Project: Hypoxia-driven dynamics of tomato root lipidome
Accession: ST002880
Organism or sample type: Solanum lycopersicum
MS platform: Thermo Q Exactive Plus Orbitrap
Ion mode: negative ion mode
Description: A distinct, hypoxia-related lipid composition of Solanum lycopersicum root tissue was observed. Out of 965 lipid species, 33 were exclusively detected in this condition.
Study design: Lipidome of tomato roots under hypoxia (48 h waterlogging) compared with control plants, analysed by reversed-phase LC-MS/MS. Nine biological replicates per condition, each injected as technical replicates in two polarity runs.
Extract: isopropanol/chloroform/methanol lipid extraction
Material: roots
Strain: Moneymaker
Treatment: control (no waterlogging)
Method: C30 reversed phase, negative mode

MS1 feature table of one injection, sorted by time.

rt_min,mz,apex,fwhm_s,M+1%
1.09,303.1453,2.4e5,13,-
1.09,217.1442,2.0e5,10,-
1.09,269.1761,1.6e5,14,-
1.09,412.9669,1.5e5,6,-
1.09,269.1315,1.4e5,6,-
1.09,207.0505,1.2e5,35,-
1.09,313.2023,1.2e5,11,-
1.09,158.9675,9.2e4,14,-
1.09,351.1830,8.2e4,8,-
1.11,199.1334,3.1e5,13,-
1.11,166.0501,2.2e5,16,-
1.11,381.1535,1.2e5,10,-
1.14,255.1603,4.7e5,13,-
1.14,243.1602,4.4e5,13,-
1.14,209.1542,3.1e5,10,-
1.14,315.1817,3.0e5,14,-
1.14,299.1502,3.0e5,16,-
1.14,311.1869,2.7e5,16,-
1.14,421.2086,2.2e5,6,-
1.14,423.1642,2.2e5,10,-
1.14,329.1973,1.9e5,14,-
1.14,281.1759,1.8e5,14,-
1.14,307.1916,1.5e5,13,-
1.14,339.2330,1.1e5,35,-
1.14,277.1446,9.8e4,14,-
1.14,249.9783,7.2e4,8,-
1.17,257.1758,4.4e5,6,-
1.17,296.1505,4.3e5,10,-
1.17,231.1600,3.7e5,16,-
1.17,331.1496,3.7e5,5,-
1.17,141.0910,3.7e5,16,-
1.17,361.1636,3.5e5,5,-
1.17,331.1767,3.2e5,11,-
1.17,325.1659,2.9e5,8,-
1.17,318.1922,2.8e5,6,-
1.17,392.0935,2.7e5,10,-
1.17,223.1699,2.4e5,8,-
1.17,283.1917,2.2e5,11,-
1.17,225.1493,2.0e5,13,-
1.17,209.1179,1.9e5,13,-
1.17,287.2230,1.6e5,13,-
1.17,213.1492,1.4e5,13,-
1.17,180.0658,1.4e5,13,-
1.17,395.2438,1.4e5,10,-
1.17,345.1558,1.3e5,18,-
1.17,353.2336,8.8e4,6,-
1.17,191.1071,8.2e4,8,-
1.19,295.1552,5.1e5,14,18
1.19,201.1490,4.6e5,10,-
1.19,207.1386,4.2e5,8,-
1.19,329.1611,4.2e5,8,-
1.19,249.1494,2.8e5,21,29
1.19,293.0150,2.4e5,6,-
1.19,357.2284,2.2e5,6,-
1.19,211.1335,2.1e5,18,-
1.19,215.1649,2.0e5,8,-
1.19,285.2072,1.6e5,13,-
1.19,428.0699,1.6e5,11,-
1.19,245.1759,1.4e5,10,-
1.19,511.0959,1.3e5,6,-
1.19,355.2130,1.3e5,16,-
1.19,236.0827,1.2e5,14,-
1.19,259.1916,9.2e4,14,-
1.19,299.2231,8.7e4,11,-
1.19,571.2553,8.5e4,10,-
1.19,193.0376,7.5e4,22,-
1.19,315.2181,7.4e4,10,-
1.19,112.9977,6.0e4,32,-
1.19,301.2385,5.6e4,16,-
1.22,194.0816,4.4e5,10,-
1.22,195.1385,4.4e5,8,-
1.22,242.0821,4.2e5,6,-
1.22,365.0732,3.4e5,5,-
1.22,165.8364,3.4e5,6,-
1.22,168.8353,3.3e5,8,-
1.22,313.2386,2.5e5,10,-
1.22,243.0329,1.9e5,11,-
1.22,153.8675,1.7e5,5,-
1.22,271.1916,1.6e5,10,-
1.22,288.0310,1.3e5,11,-
1.22,118.8607,1.1e5,6,-
1.22,295.1913,8.6e4,11,-
1.22,158.9090,6.8e4,16,-
1.22,341.2334,6.4e4,14,-
1.25,170.8324,5.0e5,11,-
1.25,163.8393,3.0e5,6,-
1.25,172.8292,2.2e5,8,-
1.25,314.7660,2.0e5,6,-
1.25,205.8392,1.4e5,8,-
1.25,174.8281,1.2e5,10,-
1.25,278.0255,1.1e5,16,-
1.25,207.8363,1.1e5,8,-
1.25,277.8748,9.9e4,26,-
1.25,215.0839,9.8e4,8,-
1.25,132.8990,8.7e4,14,-
1.25,293.1011,8.4e4,16,-
1.25,359.2228,7.2e4,10,-
1.25,129.8780,6.0e4,11,-
1.27,301.1658,3.2e5,19,-
1.27,135.8936,2.8e5,13,-
1.27,312.7693,2.0e5,6,-
1.27,322.7979,1.7e5,6,-
1.27,179.8915,1.5e5,22,-
1.27,369.1532,1.4e5,18,-
1.27,173.8683,1.1e5,8,-
1.27,255.0331,1.1e5,14,-
1.27,137.8906,1.1e5,8,-
1.27,313.0789,9.2e4,10,-
1.27,175.8654,8.9e4,6,-
1.27,225.0613,8.0e4,8,-
1.27,324.7950,7.8e4,8,-
1.27,181.8885,6.2e4,10,-
1.27,127.0024,5.6e4,30,-
1.30,117.9178,4.4e5,10,-
1.30,147.9201,3.1e5,19,-
1.30,239.0672,2.0e5,22,-
1.30,163.8964,1.8e5,26,-
1.30,332.8265,1.5e5,11,-
1.30,293.8699,1.1e5,29,-
1.30,293.1398,9.0e4,19,-
1.30,456.1463,9.0e4,13,-
1.30,150.9334,7.0e4,19,-
1.30,165.8935,6.3e4,22,-
1.30,552.0764,5.7e4,6,-
1.30,331.8286,5.5e4,11,-
1.30,410.1405,5.4e4,19,-
1.33,426.1383,1.2e5,10,-
1.33,312.1456,8.8e4,11,-
1.33,144.9782,7.8e4,21,-
1.33,195.9237,5.4e4,72,-
1.35,430.1637,1.6e5,10,-
1.35,115.9595,1.2e5,24,-
1.35,237.1495,1.1e5,27,-
1.35,539.1101,6.4e4,21,-
1.35,188.8870,6.1e4,10,-
1.35,144.9276,5.8e4,18,-
1.35,112.0026,5.6e4,16,-
1.38,117.9177,5.1e5,13,-
1.38,100.9245,4.7e5,13,-
1.38,660.3429,3.0e5,18,36
1.38,334.1660,1.7e5,27,-
1.41,258.0496,6.4e4,16,-
1.41,253.1810,6.3e4,26,-
1.41,116.8868,5.6e4,8,-
1.41,509.1647,5.6e4,29,-
1.43,279.1638,4.0e5,10,-
1.43,182.9878,1.2e5,54,-
1.43,116.9314,5.7e4,11,-
1.46,312.1724,4.0e5,35,-
1.46,258.0569,1.0e5,18,-
1.46,303.0482,7.6e4,14,-
1.46,265.2842,6.6e4,11,-
1.49,215.8455,8.8e4,100,-
1.49,346.0727,8.8e4,16,-
1.51,257.0488,4.8e5,18,-
1.51,365.0735,1.4e5,13,-
1.51,115.9151,1.2e5,19,-
1.51,157.1224,7.6e4,18,-
1.51,476.2789,7.3e4,8,-
1.51,152.9775,7.3e4,66,-
1.54,286.0516,1.6e5,16,-
1.54,325.2385,5.7e4,24,-
1.57,115.8785,1.5e5,38,-
1.57,144.8656,8.9e4,29,-
1.57,174.9255,7.8e4,24,-
1.57,213.9183,7.8e4,29,-
1.57,116.8858,6.5e4,72,-
1.59,315.2541,1.8e5,29,-
1.59,144.9281,9.3e4,19,-
1.59,540.1172,8.4e4,13,-
1.59,267.1967,8.0e4,21,-
1.59,244.8486,7.3e4,22,-
1.59,300.0672,6.7e4,11,-
1.62,154.9731,1.2e5,58,-
1.62,107.9249,5.9e4,46,-
1.65,100.9245,4.5e5,16,-
1.65,421.2268,3.9e5,19,24
1.65,481.2021,9.7e4,11,33
1.65,195.9305,6.3e4,97,-
1.65,191.9189,6.2e4,24,-
1.65,158.9673,6.1e4,14,-
1.65,564.3210,5.6e4,21,-
1.67,235.9259,3.3e5,370,-
1.67,359.2076,1.1e5,22,-
1.67,116.9316,6.7e4,13,-
1.67,158.8921,6.4e4,74,-
1.70,160.9345,2.6e5,43,-
1.70,206.9722,2.0e5,250,-
1.70,312.9711,1.5e5,24,-
1.70,178.9770,1.2e5,34,-
1.70,159.0391,8.8e4,26,-
1.70,158.9808,8.6e4,14,-
1.70,116.9689,7.3e4,18,-
1.70,217.8535,5.8e4,53,-
1.70,441.1775,5.7e4,14,-
1.73,180.9727,3.1e5,150,-
1.73,271.0646,3.0e5,18,-
1.73,148.9379,1.5e5,70,-
1.73,144.9161,1.2e5,34,-
1.73,277.1446,9.8e4,27,-
1.73,171.1382,9.1e4,16,-
1.73,159.9381,7.4e4,18,-
1.73,413.0506,6.6e4,22,-
1.73,144.9586,6.2e4,22,-
1.73,115.9249,5.9e4,26,-
1.73,411.0499,5.2e4,19,-
1.75,160.9729,4.4e5,26,-
1.75,130.9277,3.8e5,43,-
1.75,216.8533,2.4e5,97,-
1.75,134.9206,2.3e5,37,-
1.75,102.9305,1.7e5,70,-
1.75,101.9227,1.7e5,229,-
1.75,229.1807,1.1e5,29,-
1.75,127.0388,1.1e5,24,-
1.75,158.9676,1.0e5,13,-
1.75,158.9087,8.7e4,13,-
1.75,112.9462,8.6e4,26,-
1.75,198.9213,8.4e4,110,-
1.78,131.9144,4.4e5,320,11
1.78,316.0621,2.3e5,19,16
1.78,160.9783,1.8e5,26,-
1.78,115.9236,1.7e5,375,-
1.78,146.9377,1.6e5,64,-
1.78,112.9884,1.1e5,26,-
1.78,112.9447,1.1e5,13,-
1.78,311.1785,9.4e4,16,-
1.78,134.9265,9.2e4,53,-
1.78,159.9818,5.5e4,40,-
1.81,119.9230,1.5e5,256,-
1.81,415.2241,6.6e4,13,-
1.81,469.2807,6.1e4,34,-
1.83,423.2754,1.6e5,8,27
1.83,165.0399,1.2e5,14,-
1.83,393.2497,9.3e4,26,-
1.83,243.1965,8.7e4,72,-
1.83,441.1100,7.3e4,19,-
1.83,158.9110,7.0e4,19,-
1.83,380.0931,5.5e4,16,-
1.83,299.2229,5.2e4,37,-
1.83,410.0513,5.1e4,21,-
1.83,391.1253,5.0e4,13,-
1.86,351.0906,2.0e5,22,-
1.86,249.1496,1.6e5,27,-
1.86,295.2279,1.4e5,32,23
1.86,118.9314,1.4e5,129,-
1.86,393.1047,1.3e5,10,-
1.86,442.1081,9.3e4,10,-
1.86,433.1029,7.0e4,11,-
1.86,323.1897,6.3e4,11,-
1.86,247.1702,5.1e4,14,-
1.89,134.9206,2.0e5,218,-
1.89,293.3435,7.9e4,14,-
1.89,316.9649,5.2e4,21,-
1.91,291.1605,1.8e5,27,21
1.91,595.2891,9.5e4,21,-
1.91,222.1577,9.1e4,21,-
1.91,158.9681,9.1e4,22,-
1.91,116.9679,7.5e4,35,-
1.94,297.1709,1.8e5,22,-
1.94,314.9681,1.7e5,14,-
1.94,512.2992,7.2e4,26,-
1.94,520.2682,6.8e4,16,-
1.94,321.2201,5.9e4,10,-
1.97,358.9765,2.9e5,24,20
1.97,160.9174,2.2e5,29,-
1.97,146.9266,2.1e5,322,-
1.97,128.9273,2.0e5,14,-
1.97,115.9597,1.6e5,35,-
1.97,144.9784,1.0e5,22,-
1.97,143.9357,6.8e4,126,-
1.97,158.9898,5.1e4,21,-
1.99,130.9277,3.8e5,29,-
1.99,148.9177,2.8e5,386,-
1.99,362.9706,1.2e5,25,-
1.99,112.9883,1.2e5,34,-
1.99,144.9283,1.1e5,32,-
1.99,424.2473,9.0e4,14,-
1.99,116.9315,8.7e4,18,-
1.99,158.9817,8.4e4,14,-
1.99,436.2469,6.1e4,22,-
1.99,132.9275,5.2e4,72,-
1.99,159.9818,5.2e4,34,-
1.99,100.9447,5.2e4,22,-
2.05,231.9314,3.8e5,69,-
2.05,190.9276,3.0e5,29,-
2.05,215.8681,2.0e5,11,-
2.05,205.8392,1.8e5,8,-
2.05,200.8510,1.8e5,99,-
2.05,179.8915,1.5e5,16,-
2.05,207.8362,1.4e5,11,-
2.05,170.8323,1.2e5,6,-
2.05,195.8102,1.1e5,8,-
2.05,187.9259,9.9e4,158,-
2.05,144.8666,9.5e4,58,-
2.05,225.8970,9.2e4,14,-
2.05,116.9228,6.2e4,37,-
2.05,322.7980,6.0e4,6,-
2.05,101.9286,5.2e4,66,-
2.05,232.9315,5.2e4,30,-
2.05,305.8970,5.1e4,10,-
2.07,101.9400,3.3e5,140,-
2.07,507.2729,1.8e5,21,31
2.07,277.8748,8.9e4,35,-
2.07,418.8765,6.0e4,65,34
2.07,228.8535,5.9e4,70,-
2.07,341.2335,5.1e4,21,-
2.10,151.9879,1.3e5,305,-
2.10,504.2735,1.1e5,35,-
2.10,538.3151,6.5e4,32,-
2.10,504.3090,5.3e4,34,-
2.18,293.2120,2.0e5,26,-
2.18,713.2609,6.5e4,16,38
2.18,389.2701,6.0e4,29,-
2.21,144.9271,6.7e4,16,-
2.21,217.1077,5.9e4,30,-
2.21,296.1869,5.2e4,8,-
2.23,351.1849,1.1e5,16,-
2.23,293.1966,9.9e4,6,-
2.23,193.9307,9.4e4,42,-
2.23,537.2683,6.2e4,11,-
2.23,559.3128,6.1e4,29,-
2.23,293.3391,5.2e4,18,-
2.26,526.3151,4.5e5,29,29
2.26,383.1867,1.9e5,29,23
2.26,287.9037,1.1e5,95,-
2.26,144.9163,9.4e4,27,-
2.26,251.1481,8.4e4,24,-
2.26,293.0182,7.8e4,16,-
2.26,144.9154,7.6e4,11,-
2.26,812.5119,5.5e4,13,-
2.26,158.9675,5.1e4,8,-
2.29,190.9205,2.4e5,139,17
2.29,196.9212,1.8e5,426,-
2.29,129.9352,1.0e5,91,-
2.29,450.2628,8.0e4,30,-
2.31,485.2791,4.2e5,22,23
2.31,115.8794,1.2e5,21,-
2.31,171.9308,6.8e4,43,-
2.34,115.9154,1.4e5,50,-
2.34,293.8699,9.5e4,33,-
2.34,144.9799,7.9e4,29,-
2.34,116.9689,5.4e4,29,-
2.34,297.2436,5.1e4,37,-
2.37,438.2628,4.9e5,24,21
2.37,250.1448,4.6e5,24,-
2.37,529.3048,2.7e5,14,34
2.37,573.3316,1.1e5,24,29
2.42,117.0179,4.9e5,6,-
2.42,201.1127,2.6e5,6,-
2.42,215.1284,9.1e4,6,-
2.42,201.0763,7.7e4,6,-
2.42,112.9978,6.6e4,8,-
2.42,213.1128,5.9e4,10,-
2.42,236.1051,5.2e4,6,-
2.45,617.3579,7.2e4,34,-
2.55,417.8759,1.7e5,62,-
2.55,116.9237,7.3e4,13,-
2.55,496.2684,5.8e4,13,-
2.61,257.9086,2.7e5,195,-
2.61,146.9302,1.2e5,241,-
2.61,371.8859,5.3e4,54,-
2.63,100.9245,4.8e5,21,-
2.63,269.2124,1.9e5,34,-
2.63,213.9182,1.4e5,72,-
2.66,548.2997,2.6e5,27,29
2.66,148.9379,1.4e5,40,-
2.68,578.3465,1.2e5,29,29
2.74,505.3021,1.1e5,17,24
2.74,112.9882,7.4e4,43,-
2.77,319.2314,4.5e5,43,19
2.77,433.2361,1.2e5,44,25
2.82,483.2731,3.4e5,27,18
2.82,115.9151,1.2e5,35,-
2.82,490.2941,9.0e4,18,-
2.84,443.3493,4.5e5,27,28
2.84,480.2734,1.3e5,17,31
2.84,112.9793,6.9e4,13,-
2.87,115.9599,1.2e5,44,-
2.87,328.0986,8.9e4,19,-
2.87,561.3280,7.0e4,21,39
2.90,299.0957,1.4e5,21,-
2.90,494.2889,6.0e4,19,-
2.92,344.0934,2.0e5,22,25
2.92,666.0602,9.5e4,49,56
2.92,116.9313,6.1e4,28,-
2.95,219.1751,5.9e4,21,-
2.97,585.3048,2.7e5,22,27
2.97,241.9134,1.2e5,95,-
2.97,112.9884,1.0e5,51,-
3.00,314.8607,8.7e4,84,-
3.00,206.8827,7.4e4,80,-
3.03,115.8792,1.1e5,17,-
3.03,699.3813,1.0e5,32,42
3.03,606.0391,8.4e4,11,-
3.03,239.0595,5.6e4,17,-
3.05,112.9451,9.3e4,41,-
3.05,147.9260,6.7e4,115,-
3.08,174.9255,1.2e5,103,-
3.08,480.3088,8.5e4,17,-
3.08,112.9978,5.9e4,11,-
